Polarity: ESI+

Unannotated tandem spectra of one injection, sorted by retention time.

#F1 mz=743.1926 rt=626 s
Very strong [over 70%]: 739.498. Strong [30 to 70%]: 741.517 / 740.502 / 740.031 / 739.994 / 175.129. Medium [10 to 30%]: 740.782 / 737.861 / 729.932 / 699.988 / 699.813 / 698.489 / 691.809 / 685.875 / 633.476 / 447.319 / 445.955 / 406.991 / 343.889 / 302.214 / 286.857 / 267.174 / 215.143 / 193.085 / 175.005.

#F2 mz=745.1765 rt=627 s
Very strong [over 70%]: 745.176. Medium [10 to 30%]: 743.514. Weak [up to 10%]: 743.259 / 743.189 / 743.014 / 742.519 / 741.399 / 725.007 / 721.520 / 616.666 / 586.363 / 584.084 / 581.415 / 490.083 / 487.335 / 389.254 / 325.896 / 298.934 / 266.835 / 266.173 / 244.175 / 234.174 / 233.179.

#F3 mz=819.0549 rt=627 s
Very strong [over 70%]: 819.052. Medium [10 to 30%]: 817.544 / 816.532 / 816.313 / 816.053 / 815.550 / 815.062 / 804.520 / 789.523 / 783.554 / 782.805 / 782.302 / 782.264 / 775.504 / 736.496 / 726.190 / 680.936 / 619.435 / 581.197 / 565.439 / 539.329 / 530.615 / 499.056 / 483.339 / 480.983 / 460.956 / 449.231 / 309.280 / 277.997 / 273.189 / 203.015 / 197.081. Weak [up to 10%]: 815.396 / 753.035 / 367.149 / 297.166.

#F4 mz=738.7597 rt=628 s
Very strong [over 70%]: 738.756 / 735.502 / 735.164. Strong [30 to 70%]: 736.508. Medium [10 to 30%]: 736.009 / 735.829 / 734.827 / 686.507 / 679.446 / 670.459 / 525.364 / 438.290 / 402.939 / 325.700 / 325.216 / 313.200 / 302.204 / 286.857 / 273.195 / 247.153 / 244.162 / 228.155 / 186.128 / 139.074.

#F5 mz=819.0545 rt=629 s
Very strong [over 70%]: 819.062. Strong [30 to 70%]: 815.552. Medium [10 to 30%]: 814.784 / 801.561 / 785.010 / 784.047 / 763.865 / 724.993 / 702.815 / 493.671 / 217.095 / 205.143. Weak [up to 10%]: 816.406 / 815.872 / 787.545 / 782.058 / 762.007 / 745.177 / 731.002 / 694.489 / 686.433 / 653.371 / 651.160 / 644.932 / 631.074 / 587.066 / 575.009 / 522.559 / 460.756 / 433.289 / 310.093 / 285.124 / 283.204 / 269.131 / 145.083 / 103.014.

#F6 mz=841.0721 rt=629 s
Very strong [over 70%]: 841.078. Medium [10 to 30%]: 838.989 / 685.433 / 581.410 / 388.188 / 323.917 / 311.296. Weak [up to 10%]: 839.267 / 839.085 / 838.494 / 838.434 / 838.317 / 837.608 / 837.577 / 837.070 / 807.015 / 805.541 / 797.311 / 789.058 / 784.349 / 776.170 / 760.225 / 745.531 / 740.507 / 714.486 / 681.355 / 529.183 / 495.282 / 488.477 / 467.303 / 393.120 / 294.939 / 235.101 / 226.152 / 216.889 / 211.099.

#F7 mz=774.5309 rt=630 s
Very strong [over 70%]: 774.521. Strong [30 to 70%]: 772.548 / 415.932. Medium [10 to 30%]: 772.814 / 772.386 / 771.523 / 770.073 / 757.890 / 753.522 / 738.714 / 732.957 / 728.980 / 728.260 / 717.365 / 693.245 / 641.451 / 637.430 / 636.668 / 634.831 / 609.254 / 608.760 / 603.223 / 543.400 / 516.350 / 498.980 / 496.311 / 460.194 / 418.766 / 409.752 / 382.846 / 369.001 / 336.721 / 283.105 / 264.182 / 224.176 / 87.042.

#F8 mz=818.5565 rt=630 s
Very strong [over 70%]: 818.556. Medium [10 to 30%]: 816.074 / 744.842. Weak [up to 10%]: 813.581 / 797.511 / 792.483 / 788.042 / 784.528 / 782.570 / 782.286 / 782.029 / 777.021 / 773.159 / 765.542 / 764.188 / 762.026 / 745.503 / 679.636 / 646.933 / 642.433 / 587.413 / 543.027 / 503.332 / 498.088 / 425.258 / 408.004 / 390.257 / 387.165 / 386.321 / 327.982 / 253.102 / 235.160 / 143.103.

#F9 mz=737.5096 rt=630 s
Very strong [over 70%]: 735.838 / 735.163 / 734.826. Strong [30 to 70%]: 737.509 / 735.970 / 735.500 / 734.898 / 734.012 / 732.104 / 721.628 / 671.957 / 670.450 / 661.959 / 610.404 / 568.991 / 529.187 / 525.860 / 497.335 / 451.243 / 431.993 / 393.015 / 363.915 / 355.736 / 313.201 / 292.176 / 283.109 / 248.161 / 244.167 / 217.095 / 215.142 / 204.153 / 175.129 / 156.095. Medium [10 to 30%]: 575.388 / 81.031.

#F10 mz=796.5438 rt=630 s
Very strong [over 70%]: 796.543. Medium [10 to 30%]: 794.565 / 761.532. Weak [up to 10%]: 794.046 / 793.666 / 793.519 / 793.418 / 793.349 / 793.287 / 793.231 / 793.187 / 783.025 / 782.324 / 780.795 / 770.684 / 765.072 / 762.755 / 745.516 / 744.844 / 744.501 / 725.837 / 653.922 / 562.325 / 553.273 / 503.306 / 489.002 / 452.256 / 447.808 / 311.297 / 204.899.

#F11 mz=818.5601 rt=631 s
Very strong [over 70%]: 818.560. Medium [10 to 30%]: 815.550 / 815.056 / 755.991 / 564.437 / 217.109. Weak [up to 10%]: 816.878 / 816.778 / 816.349 / 816.059 / 814.676 / 814.055 / 796.550 / 782.289 / 778.093 / 775.045 / 764.516 / 754.020 / 751.527 / 736.603 / 702.132 / 622.023 / 616.950 / 540.181 / 479.316 / 474.268 / 436.224 / 433.318 / 317.159 / 311.292 / 305.098 / 256.968 / 226.877 / 215.087 / 129.982 / 112.018.
